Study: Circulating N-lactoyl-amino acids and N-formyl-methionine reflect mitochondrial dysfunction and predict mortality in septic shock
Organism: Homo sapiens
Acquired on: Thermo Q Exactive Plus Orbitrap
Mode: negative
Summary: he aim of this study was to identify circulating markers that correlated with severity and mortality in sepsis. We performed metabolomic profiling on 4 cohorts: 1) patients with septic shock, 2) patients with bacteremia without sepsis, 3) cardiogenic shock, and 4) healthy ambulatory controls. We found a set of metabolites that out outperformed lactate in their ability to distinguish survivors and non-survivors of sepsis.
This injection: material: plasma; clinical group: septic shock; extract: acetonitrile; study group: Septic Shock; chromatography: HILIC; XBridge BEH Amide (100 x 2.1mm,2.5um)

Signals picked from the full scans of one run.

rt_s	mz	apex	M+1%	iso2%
202	222.968	1.2e5	-	-
202	217.016	1.2e5	-	-
202	509.276	1.2e5	-	-
202	119.050	1.1e5	-	-
202	176.961	1.0e5	-	-
202	278.975	8.3e4	-	-
202	321.001	7.4e4	-	-
202	113.036	7.2e4	-	-
202	200.986	7.1e4	-	-
202	369.052	6.7e4	-	-
202	281.108	5.7e4	-	-
202	383.135	5.2e4	-	-
203	346.092	6.3e5	-	-
203	208.935	6.1e5	-	-
203	310.116	5.2e5	-	-
203	330.919	4.2e5	23	45
203	210.932	2.7e5	-	-
203	348.089	2.3e5	28	-
203	367.055	2.0e5	-	-
203	323.054	1.5e5	-	-
203	312.909	1.4e5	-	-
203	343.995	9.2e4	-	-
203	166.984	8.6e4	-	-
203	329.923	8.2e4	-	-
203	163.025	7.7e4	-	-
203	190.051	7.6e4	-	-
203	314.906	7.5e4	-	-
203	283.987	7.4e4	-	-
203	331.078	6.3e4	-	-
204	385.028	2.0e5	-	-
204	282.052	1.7e5	-	-
204	187.019	1.5e5	-	-
204	325.004	7.7e4	-	-
204	172.958	6.6e4	-	-
204	387.025	5.8e4	-	-
204	70.265	5.7e4	-	-
204	155.046	5.4e4	-	-
205	185.022	4.1e5	-	-
205	253.019	1.8e5	-	-
205	305.099	1.7e5	-	-
205	276.055	1.5e5	-	-
205	294.148	5.3e4	-	-
206	195.010	9.2e4	-	-
206	330.125	6.4e4	-	-
206	134.074	5.4e4	-	-
207	114.031	3.0e5	-	-
207	193.013	2.7e5	-	-
207	97.005	1.8e5	-	-
207	207.051	7.0e4	-	-
209	257.078	2.8e5	15	-
209	137.036	2.3e5	-	-
209	258.921	2.2e5	-	-
209	243.028	1.9e5	-	-
209	309.102	1.4e5	-	-
209	295.052	1.3e5	-	-
209	162.042	1.2e5	-	-
209	240.065	6.7e4	-	-
210	248.024	9.2e5	8	-
210	252.942	4.6e5	-	-
210	293.055	3.6e5	-	-
210	199.954	1.0e5	-	-
210	253.942	8.7e4	-	-
210	276.932	8.7e4	-	-
211	151.040	2.9e5	-	-
211	643.289	5.4e4	-	-
212	619.289	1.1e6	32	7
212	599.321	2.4e5	-	-
212	336.160	9.6e4	-	-
212	411.108	5.4e4	-	-
213	597.305	3.1e5	-	-
213	254.939	1.9e5	-	-
213	234.931	1.0e5	-	-
213	332.077	8.4e4	-	-
213	239.060	8.0e4	-	-
213	313.120	6.4e4	-	-
213	329.483	5.5e4	-	-
215	198.954	9.6e5	-	-
215	595.289	5.6e5	28	-
215	251.040	3.3e5	19	-
215	197.958	2.1e5	-	-
215	278.055	1.1e5	-	-
215	274.059	5.3e4	-	-
215	152.058	4.7e4	-	-
216	180.053	9.9e5	5	-
216	204.030	3.6e5	-	-
216	197.973	1.1e5	-	-
216	216.029	1.1e5	-	-
216	479.229	9.9e4	-	-
217	183.052	3.0e5	-	-
217	262.620	2.6e5	-	-
217	319.166	1.2e5	-	-
217	517.196	1.1e5	-	-
217	482.223	1.1e5	-	-
217	526.248	6.9e4	-	-
217	200.951	6.6e4	-	-
217	192.050	6.5e4	-	-
217	411.055	4.8e4	-	-
218	102.020	1.1e6	-	-
218	82.954	1.0e6	-	-
218	405.119	8.4e5	23	-
218	393.119	7.4e5	17	-
218	473.076	4.1e5	22	-
218	84.951	3.5e5	-	-
218	325.093	2.3e5	-	-
218	631.327	1.6e5	-	-
218	384.185	1.5e5	-	-
218	237.032	1.5e5	-	-
218	595.350	1.4e5	-	-
218	170.074	1.3e5	-	-
218	279.112	1.3e5	-	-
218	169.066	1.1e5	-	-
218	467.265	9.9e4	-	-
218	267.035	9.5e4	-	-
218	156.067	7.9e4	-	-
218	218.990	7.5e4	-	-
218	441.096	7.4e4	-	-
218	99.926	7.0e4	-	-
218	184.098	5.7e4	-	-
219	139.985	1.2e6	-	-
219	85.005	9.5e5	-	-
219	252.088	9.1e5	-	-
219	306.040	8.3e5	25	-
219	350.088	5.8e5	19	-
219	263.628	4.6e5	25	-
219	199.038	3.7e5	-	-
219	528.264	2.4e5	-	-
219	277.096	2.4e5	-	-
219	242.117	1.7e5	-	-
219	335.135	1.7e5	-	-
219	290.776	1.4e5	-	-
219	141.980	9.7e4	-	-
219	337.099	7.6e4	-	-
219	244.041	6.1e4	-	-
219	217.062	5.8e4	-	-
219	836.009	5.4e4	-	-
221	70.946	9.5e5	-	-
221	134.013	7.0e5	-	-
221	98.036	3.5e5	-	-
221	167.035	3.3e5	-	-
221	136.010	2.4e5	-	-
221	74.940	2.3e5	-	-
221	335.102	2.3e5	-	-
221	198.065	1.5e5	-	-
221	138.056	1.2e5	-	-
221	235.042	9.3e4	-	-
221	196.843	6.8e4	-	-
221	330.481	5.6e4	-	-
222	72.943	9.3e5	-	-
222	127.051	7.9e5	-	-
222	258.992	6.3e5	-	-
222	142.973	5.4e5	-	-
222	311.078	4.9e5	-	-
222	288.779	4.8e5	-	-
222	140.976	4.8e5	-	-
222	87.973	4.2e5	-	-
222	603.149	3.9e5	-	-
222	119.045	3.3e5	-	-
222	89.970	2.7e5	-	-
222	195.976	2.7e5	-	-
222	233.045	2.6e5	-	-
222	302.114	2.6e5	-	-
222	193.979	2.4e5	-	-
222	245.093	2.3e5	-	-
222	168.030	2.1e5	-	-
222	353.091	1.7e5	-	-
222	125.946	1.3e5	-	-
222	123.949	1.3e5	-	-
222	126.056	1.3e5	-	-
222	838.005	1.0e5	-	-
222	125.036	9.4e4	-	-
222	303.233	9.2e4	-	-
222	106.923	7.6e4	-	-
222	115.006	6.5e4	-	-
223	112.986	1.2e6	-	-
223	128.035	1.1e6	-	-
223	116.035	8.5e5	11	11
223	481.245	6.7e5	21	-
223	142.051	6.2e5	-	-
223	131.035	6.1e5	-	-
223	112.999	5.1e5	-	-
223	126.031	4.3e5	-	-
223	337.168	3.4e5	-	-
223	286.116	2.7e5	-	-
223	159.066	2.6e5	-	-
223	174.077	2.5e5	-	-
223	108.030	2.3e5	-	-
223	187.098	2.0e5	-	-
223	248.096	1.9e5	-	-
223	257.176	1.7e5	-	-
223	338.174	1.6e5	-	-
223	127.015	1.6e5	-	-
223	132.868	1.5e5	-	-
223	123.048	1.5e5	-	-
223	245.012	1.5e5	-	-
223	261.008	1.4e5	-	-
223	611.380	1.2e5	-	-
223	120.049	9.3e4	-	-
223	175.098	9.1e4	-	-
223	108.920	8.1e4	-	-
223	509.239	7.0e4	-	-
